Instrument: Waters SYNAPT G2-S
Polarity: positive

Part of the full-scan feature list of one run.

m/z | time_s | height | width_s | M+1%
801.689 | 566 | 6.5e2 | 14 | 71
383.316 | 566 | 6.5e2 | 12 | -
824.767 | 566 | 6.3e2 | 21 | -
831.685 | 566 | 6.3e2 | 13 | 65
794.596 | 566 | 6.3e2 | 10 | -
823.312 | 566 | 5.7e2 | 8 | -
523.472 | 566 | 5.6e2 | 11 | -
818.358 | 566 | 5.6e2 | 10 | -
594.367 | 566 | 5.3e2 | 15 | -
660.468 | 566 | 5.1e2 | 7 | -
738.570 | 566 | 4.6e2 | 8 | -
811.752 | 566 | 4.6e2 | 9 | -
797.550 | 566 | 4.5e2 | 11 | -
853.725 | 566 | 4.3e2 | 16 | -
814.691 | 566 | 4.3e2 | 8 | -
797.741 | 566 | 4.1e2 | 11 | -
583.406 | 566 | 4.1e2 | 22 | -
792.703 | 566 | 4.0e2 | 6 | -
829.724 | 566 | 4.0e2 | 18 | -
356.286 | 566 | 3.9e2 | 7 | -
335.168 | 566 | 3.8e2 | 16 | -
638.387 | 566 | 3.7e2 | 14 | -
537.486 | 566 | 3.6e2 | 7 | -
842.675 | 566 | 3.6e2 | 9 | -
313.274 | 567 | 8.6e2 | 20 | -
506.316 | 567 | 6.2e2 | 27 | -
782.596 | 567 | 6.0e2 | 8 | 46
845.692 | 567 | 4.1e2 | 13 | -
895.717 | 567 | 3.9e2 | 16 | -
325.213 | 567 | 3.5e2 | 11 | -
283.263 | 568 | 1.6e3 | 7 | -
638.485 | 568 | 9.6e2 | 12 | -
483.367 | 568 | 7.3e2 | 4 | -
857.704 | 568 | 6.8e2 | 14 | -
403.109 | 568 | 6.4e2 | 7 | -
732.595 | 568 | 5.9e2 | 9 | -
768.707 | 568 | 5.4e2 | 8 | -
814.564 | 568 | 5.3e2 | 10 | -
819.619 | 568 | 5.2e2 | 8 | -
768.547 | 568 | 4.9e2 | 11 | -
809.741 | 568 | 4.8e2 | 12 | -
815.574 | 568 | 4.8e2 | 5 | -
794.727 | 568 | 4.4e2 | 9 | -
656.545 | 568 | 4.4e2 | 7 | -
187.127 | 568 | 4.1e2 | 37 | -
795.724 | 568 | 3.9e2 | 7 | -
820.636 | 568 | 3.8e2 | 6 | -
479.331 | 568 | 3.8e2 | 6 | -
816.711 | 568 | 3.6e2 | 11 | -
387.137 | 570 | 1.1e3 | 11 | 39
775.598 | 570 | 9.5e2 | 4 | -
465.319 | 570 | 9.3e2 | 7 | -
869.696 | 570 | 5.9e2 | 30 | 81
258.279 | 570 | 5.5e2 | 89 | -
919.714 | 570 | 3.8e2 | 11 | 79
730.567 | 571 | 2.0e3 | 4 | 31
371.163 | 571 | 1.1e3 | 9 | 22
481.292 | 571 | 7.8e2 | 9 | -
793.599 | 571 | 7.1e2 | 7 | -
704.546 | 571 | 5.1e2 | 11 | -
760.221 | 571 | 4.6e2 | 22 | -
787.677 | 571 | 4.5e2 | 12 | -
417.246 | 571 | 4.3e2 | 5 | -
747.551 | 571 | 4.3e2 | 19 | -
724.516 | 571 | 4.2e2 | 14 | -
636.472 | 571 | 3.9e2 | 8 | -
531.366 | 571 | 3.7e2 | 6 | -
686.541 | 572 | 2.4e3 | 3 | -
284.295 | 572 | 1.6e3 | 4 | -
539.381 | 572 | 1.1e3 | 6 | -
680.496 | 572 | 4.7e2 | 10 | -
350.255 | 572 | 4.7e2 | 45 | -
827.653 | 572 | 4.4e2 | 12 | -
642.514 | 573 | 2.9e3 | 4 | 42
777.544 | 573 | 2.5e3 | 4 | -
719.522 | 573 | 6.6e2 | 9 | -
489.286 | 573 | 5.3e2 | 36 | -
403.113 | 573 | 5.0e2 | 6 | -
737.552 | 573 | 4.6e2 | 26 | -
421.351 | 573 | 4.0e2 | 6 | -
333.301 | 573 | 3.6e2 | 5 | -
839.709 | 573 | 3.6e2 | 34 | -
733.515 | 574 | 6.2e3 | 5 | -
755.530 | 574 | 3.6e3 | 3 | -
598.489 | 574 | 3.3e3 | 5 | 36
439.426 | 574 | 9.8e2 | 6 | -
414.430 | 574 | 6.1e2 | 5 | -
665.387 | 574 | 4.4e2 | 96 | -
831.668 | 574 | 4.1e2 | 11 | -
579.330 | 574 | 3.8e2 | 17 | -
733.520 | 575 | 4.8e3 | 9 | -
554.463 | 575 | 3.2e3 | 4 | -
510.436 | 575 | 2.2e3 | 3 | -
385.235 | 575 | 8.8e2 | 7 | -
734.534 | 575 | 8.5e2 | 6 | -
482.400 | 575 | 4.6e2 | 7 | -
771.560 | 575 | 4.2e2 | 28 | -
663.455 | 575 | 3.6e2 | 28 | -
561.360 | 575 | 3.5e2 | 10 | -
405.357 | 576 | 2.7e3 | 3 | -
449.384 | 576 | 1.9e3 | 5 | -
962.733 | 576 | 9.7e2 | 5 | 49
703.541 | 576 | 6.5e2 | 6 | -
691.491 | 576 | 5.5e2 | 18 | 46
688.470 | 576 | 4.2e2 | 7 | -
816.650 | 576 | 3.7e2 | 12 | -
339.287 | 577 | 6.5e2 | 5 | -
570.457 | 577 | 5.5e2 | 16 | -
727.547 | 577 | 3.5e2 | 6 | -
776.545 | 578 | 3.5e2 | 16 | -
719.516 | 579 | 6.7e2 | 5 | 50
388.393 | 579 | 4.2e2 | 18 | -
621.356 | 579 | 4.2e2 | 12 | -
694.545 | 580 | 3.9e2 | 16 | -
566.395 | 581 | 5.1e2 | 20 | -
829.660 | 581 | 5.0e2 | 9 | -
577.336 | 581 | 4.9e2 | 22 | -
801.637 | 581 | 3.9e2 | 63 | -
526.887 | 583 | 3.5e3 | 4 | 59
549.412 | 583 | 1.7e3 | 37 | -
509.324 | 583 | 1.6e3 | 9 | -
493.349 | 583 | 1.5e3 | 8 | 33
831.679 | 583 | 9.6e2 | 15 | -
538.358 | 583 | 9.4e2 | 10 | -
457.272 | 583 | 6.9e2 | 13 | -
815.707 | 583 | 6.6e2 | 12 | -
845.698 | 583 | 5.4e2 | 18 | -
423.325 | 583 | 5.3e2 | 7 | -
964.713 | 584 | 4.8e3 | 5 | -
703.550 | 584 | 5.5e2 | 7 | -
772.575 | 584 | 4.7e2 | 8 | -
814.585 | 584 | 4.3e2 | 9 | -
858.706 | 584 | 4.2e2 | 7 | -
449.265 | 584 | 4.1e2 | 23 | -
401.153 | 584 | 3.7e2 | 7 | -
920.687 | 585 | 7.4e3 | 6 | -
469.361 | 585 | 2.9e3 | 6 | -
816.608 | 585 | 5.5e2 | 7 | 52
684.522 | 585 | 5.5e2 | 13 | 56
519.405 | 586 | 8.9e2 | 5 | -
1020.773 | 586 | 6.4e2 | 5 | -
817.657 | 586 | 5.6e2 | 24 | -
510.892 | 586 | 4.8e2 | 6 | -
698.593 | 586 | 4.7e2 | 37 | -
347.316 | 586 | 4.5e2 | 10 | -
855.684 | 586 | 4.4e2 | 25 | -
790.588 | 586 | 4.0e2 | 39 | -
688.485 | 587 | 1.8e3 | 9 | -
719.522 | 587 | 1.1e3 | 17 | 53
789.634 | 587 | 5.2e2 | 16 | -
357.214 | 587 | 5.2e2 | 19 | -
435.199 | 587 | 4.4e2 | 19 | -
439.222 | 587 | 4.4e2 | 20 | -
728.551 | 588 | 6.5e2 | 8 | -
772.584 | 588 | 6.1e2 | 9 | -
601.428 | 588 | 5.9e2 | 7 | -
577.372 | 588 | 5.1e2 | 6 | -
593.348 | 588 | 4.9e2 | 12 | -
727.541 | 588 | 4.3e2 | 20 | -
744.583 | 589 | 7.2e3 | 6 | 41
391.343 | 589 | 5.9e2 | 7 | -
732.518 | 589 | 5.5e2 | 6 | -
417.240 | 589 | 5.5e2 | 27 | -
717.565 | 589 | 4.4e2 | 41 | -
716.552 | 589 | 3.8e2 | 7 | -
700.558 | 590 | 6.9e3 | 4 | -
263.237 | 590 | 8.3e2 | 10 | -
672.528 | 590 | 5.3e2 | 11 | -
640.496 | 590 | 4.4e2 | 11 | -
477.178 | 590 | 3.6e2 | 16 | -
483.221 | 590 | 3.6e2 | 12 | -
173.079 | 590 | 3.5e2 | 16 | -
656.531 | 591 | 5.3e3 | 4 | -
489.292 | 591 | 6.6e2 | 18 | -
705.505 | 591 | 4.9e2 | 22 | -
155.011 | 591 | 3.6e2 | 50 | -
540.447 | 592 | 9.6e2 | 8 | 28
584.470 | 592 | 8.4e2 | 7 | -
628.501 | 592 | 7.4e2 | 7 | -
406.331 | 592 | 7.1e2 | 7 | -
509.318 | 592 | 6.9e2 | 6 | -
496.420 | 592 | 5.9e2 | 6 | -
495.309 | 592 | 5.0e2 | 22 | -
351.142 | 592 | 3.7e2 | 52 | -
703.551 | 593 | 5.0e2 | 20 | -
512.378 | 593 | 4.9e2 | 17 | -
857.708 | 593 | 4.3e2 | 18 | -
421.350 | 593 | 3.7e2 | 22 | -
463.400 | 594 | 1.2e3 | 3 | -
584.476 | 594 | 7.7e2 | 11 | -
747.557 | 594 | 5.4e2 | 14 | -
507.366 | 594 | 5.3e2 | 9 | -
523.340 | 594 | 5.2e2 | 6 | -
354.285 | 594 | 4.4e2 | 32 | -
419.374 | 595 | 2.5e3 | 3 | -
684.203 | 595 | 2.0e3 | 14 | 60
353.303 | 595 | 1.3e3 | 4 | -
829.660 | 595 | 6.1e2 | 16 | -
533.379 | 595 | 4.7e2 | 3 | -
517.341 | 595 | 4.0e2 | 16 | -
549.356 | 595 | 3.9e2 | 7 | -
820.662 | 595 | 3.8e2 | 9 | -
149.024 | 596 | 2.5e3 | 5 | -
391.284 | 596 | 7.7e2 | 5 | -
548.425 | 597 | 1.4e3 | 6 | 81
129.055 | 597 | 6.5e2 | 6 | -
817.676 | 597 | 5.0e2 | 13 | -
682.501 | 597 | 3.8e2 | 15 | -
808.736 | 599 | 5.9e2 | 21 | 45
539.913 | 599 | 5.3e2 | 6 | 66
607.360 | 599 | 5.1e2 | 8 | -
836.765 | 599 | 4.9e2 | 26 | -
544.457 | 600 | 7.5e2 | 7 | -
745.540 | 600 | 6.8e2 | 18 | -
747.551 | 600 | 6.5e2 | 9 | -
844.683 | 600 | 5.4e2 | 8 | -
845.681 | 600 | 4.7e2 | 12 | -
701.528 | 600 | 4.4e2 | 22 | -
827.651 | 600 | 4.1e2 | 15 | 58
484.254 | 600 | 3.7e2 | 9 | -
658.516 | 600 | 3.7e2 | 20 | -
853.725 | 600 | 3.7e2 | 22 | -
473.400 | 601 | 3.0e3 | 8 | 39
565.387 | 601 | 1.5e3 | 46 | 40
521.381 | 601 | 1.5e3 | 10 | -
829.673 | 601 | 1.0e3 | 7 | -
705.511 | 601 | 6.7e2 | 11 | -
815.659 | 601 | 6.5e2 | 7 | -
703.543 | 601 | 6.4e2 | 11 | -
490.426 | 601 | 6.1e2 | 6 | -
839.289 | 601 | 6.1e2 | 8 | -
919.704 | 601 | 5.7e2 | 24 | 60
855.678 | 601 | 4.5e2 | 11 | -
865.675 | 601 | 4.4e2 | 16 | -
825.694 | 601 | 4.4e2 | 17 | -
729.562 | 601 | 4.3e2 | 16 | -
236.168 | 601 | 4.1e2 | 37 | -
858.697 | 601 | 4.0e2 | 25 | -
790.643 | 601 | 4.0e2 | 80 | -
663.454 | 601 | 4.0e2 | 20 | -
730.567 | 601 | 3.7e2 | 14 | -
325.212 | 601 | 3.7e2 | 16 | -
773.668 | 601 | 3.5e2 | 7 | -
511.355 | 602 | 1.4e3 | 9 | -
733.539 | 602 | 6.4e2 | 25 | -
734.531 | 602 | 5.1e2 | 5 | -
435.199 | 602 | 4.4e2 | 11 | -
495.382 | 602 | 4.0e2 | 6 | -
605.387 | 602 | 4.0e2 | 29 | -
816.713 | 602 | 3.5e2 | 17 | -
621.376 | 603 | 1.0e3 | 8 | -
831.683 | 603 | 8.6e2 | 42 | 39
605.402 | 603 | 6.1e2 | 9 | -
891.667 | 603 | 5.6e2 | 23 | 52
748.556 | 603 | 4.1e2 | 37 | -
538.358 | 604 | 6.4e2 | 22 | -
810.760 | 604 | 3.9e2 | 28 | -
820.564 | 604 | 3.8e2 | 8 | -
668.616 | 604 | 3.8e2 | 31 | -
746.538 | 604 | 3.6e2 | 12 | -
827.629 | 604 | 3.6e2 | 16 | -
311.295 | 605 | 9.5e2 | 5 | -
523.473 | 605 | 4.2e2 | 23 | -
230.247 | 606 | 8.9e2 | 16 | -
841.726 | 606 | 4.7e2 | 18 | 75
771.565 | 606 | 3.6e2 | 24 | -
839.657 | 607 | 3.9e2 | 24 | -
561.361 | 607 | 3.6e2 | 62 | -
593.417 | 608 | 6.4e2 | 5 | -
493.346 | 608 | 6.3e2 | 9 | -
845.698 | 608 | 5.9e2 | 54 | -
645.456 | 608 | 4.9e2 | 7 | -
460.195 | 608 | 3.6e2 | 13 | -
726.623 | 608 | 3.5e2 | 31 | -
338.342 | 609 | 3.2e3 | 3 | -
835.589 | 609 | 6.6e2 | 4 | -
131.064 | 609 | 5.3e2 | 7 | -
789.642 | 609 | 5.1e2 | 12 | -
815.707 | 609 | 4.2e2 | 13 | -
858.618 | 609 | 3.6e2 | 13 | -
814.577 | 610 | 1.2e3 | 4 | -
869.704 | 610 | 5.3e2 | 24 | -
733.510 | 610 | 4.3e2 | 14 | -
791.559 | 611 | 3.2e3 | 4 | 54
577.446 | 611 | 2.5e3 | 8 | 55
621.363 | 611 | 6.3e2 | 42 | -
874.783 | 611 | 4.1e2 | 48 | -
769.546 | 612 | 5.1e3 | 5 | 41
568.933 | 612 | 5.3e2 | 7 | -
467.457 | 612 | 4.4e2 | 14 | -
813.687 | 612 | 4.0e2 | 10 | -
808.728 | 612 | 3.6e2 | 12 | -
748.033 | 613 | 6.4e3 | 5 | 50
549.488 | 613 | 4.3e2 | 11 | -
788.578 | 613 | 3.9e2 | 41 | -
726.022 | 615 | 8.0e3 | 6 | -
822.756 | 615 | 7.4e2 | 8 | -
727.536 | 615 | 5.5e2 | 25 | -
489.286 | 615 | 5.4e2 | 31 | -
842.673 | 615 | 4.8e2 | 28 | -
313.185 | 615 | 4.2e2 | 47 | -
773.660 | 615 | 3.7e2 | 55 | -
817.667 | 616 | 1.0e3 | 36 | 61
673.483 | 616 | 6.9e2 | 8 | -
782.722 | 616 | 6.9e2 | 13 | -
731.574 | 616 | 4.7e2 | 8 | -
781.583 | 616 | 4.2e2 | 5 | -
858.705 | 616 | 4.1e2 | 28 | -
705.540 | 616 | 4.0e2 | 32 | -
506.321 | 616 | 4.0e2 | 8 | -
871.712 | 616 | 3.9e2 | 8 | -
863.644 | 616 | 3.8e2 | 8 | -
732.517 | 617 | 8.8e2 | 10 | -
921.723 | 617 | 3.6e2 | 28 | -
822.749 | 618 | 5.4e2 | 10 | -
814.586 | 618 | 4.7e2 | 15 | -
512.379 | 618 | 4.4e2 | 16 | -
899.787 | 618 | 3.6e2 | 14 | -
466.536 | 619 | 9.4e2 | 4 | -
419.317 | 619 | 7.9e2 | 14 | -
523.340 | 619 | 6.1e2 | 10 | -
507.364 | 619 | 5.2e2 | 9 | -
776.626 | 619 | 4.8e2 | 46 | -
311.294 | 619 | 4.6e2 | 15 | -
421.352 | 619 | 4.3e2 | 8 | -
606.942 | 620 | 2.5e3 | 4 | 60
517.335 | 620 | 5.4e2 | 46 | -
523.470 | 620 | 4.8e2 | 23 | -
919.694 | 620 | 4.8e2 | 8 | -
815.637 | 620 | 4.7e2 | 10 | -
603.529 | 620 | 4.5e2 | 13 | -
512.416 | 620 | 4.5e2 | 43 | -
714.589 | 620 | 4.5e2 | 22 | 49
689.479 | 620 | 3.7e2 | 13 | -
173.079 | 620 | 3.6e2 | 26 | -
584.929 | 621 | 3.1e3 | 4 | 69
565.567 | 621 | 5.9e2 | 13 | -
733.527 | 621 | 4.2e2 | 12 | -
562.915 | 622 | 4.3e3 | 4 | 68
603.520 | 622 | 5.1e2 | 10 | -
621.358 | 622 | 4.8e2 | 8 | -
857.709 | 622 | 4.7e2 | 19 | -
860.620 | 622 | 4.1e2 | 8 | -
540.903 | 623 | 4.9e3 | 4 | 50
1080.800 | 623 | 2.1e3 | 4 | -
587.547 | 623 | 8.4e2 | 10 | -
1046.752 | 623 | 6.3e2 | 6 | 46
816.655 | 623 | 5.9e2 | 10 | -
649.409 | 623 | 5.4e2 | 6 | -
815.701 | 623 | 4.4e2 | 15 | -
803.637 | 623 | 3.7e2 | 13 | -
859.605 | 624 | 1.5e3 | 11 | -
393.242 | 624 | 6.4e2 | 21 | -
837.773 | 624 | 4.1e2 | 35 | -
368.425 | 624 | 3.5e2 | 68 | -
519.390 | 625 | 3.8e3 | 3 | -
458.275 | 625 | 2.7e3 | 17 | -
606.467 | 625 | 2.5e3 | 8 | 70
442.301 | 625 | 2.5e3 | 21 | -
1037.773 | 625 | 1.4e3 | 4 | -
459.272 | 625 | 1.2e3 | 16 | -
877.608 | 625 | 8.9e2 | 6 | -
705.511 | 625 | 8.5e2 | 22 | -
393.239 | 625 | 7.0e2 | 30 | -
621.366 | 625 | 4.7e2 | 6 | -
831.696 | 625 | 4.5e2 | 9 | -
883.710 | 625 | 4.1e2 | 24 | -
826.613 | 625 | 4.1e2 | 11 | -
861.615 | 625 | 3.8e2 | 8 | -
496.877 | 626 | 6.2e3 | 4 | -
992.745 | 626 | 4.5e3 | 4 | -
1002.729 | 626 | 1.3e3 | 8 | 51
357.209 | 626 | 5.6e2 | 6 | -
593.423 | 626 | 4.6e2 | 8 | -
275.164 | 626 | 3.7e2 | 17 | -
948.720 | 627 | 7.2e3 | 4 | -
483.376 | 627 | 3.7e3 | 3 | -
474.863 | 627 | 3.5e3 | 4 | 55
898.788 | 627 | 4.5e2 | 17 | -
1003.719 | 627 | 4.2e2 | 7 | -
733.544 | 627 | 4.2e2 | 17 | 55
808.748 | 627 | 3.7e2 | 6 | -
904.693 | 628 | 7.8e3 | 5 | 52
610.184 | 628 | 4.0e3 | 8 | 57
958.704 | 628 | 2.5e3 | 9 | 56
782.714 | 628 | 5.7e2 | 7 | -
443.305 | 628 | 5.0e2 | 20 | -
614.482 | 628 | 4.2e2 | 25 | -
732.525 | 628 | 3.6e2 | 7 | -
814.593 | 628 | 3.6e2 | 10 | -
860.668 | 629 | 5.9e3 | 4 | 54
612.556 | 629 | 1.5e3 | 6 | -
815.661 | 629 | 5.4e2 | 16 | -
827.626 | 629 | 3.6e2 | 13 | -
816.641 | 631 | 8.0e3 | 5 | 55
914.678 | 631 | 4.9e3 | 10 | 50
447.405 | 631 | 1.1e3 | 5 | -
566.389 | 631 | 6.9e2 | 22 | -
663.455 | 631 | 5.9e2 | 17 | -
845.690 | 631 | 5.3e2 | 10 | -
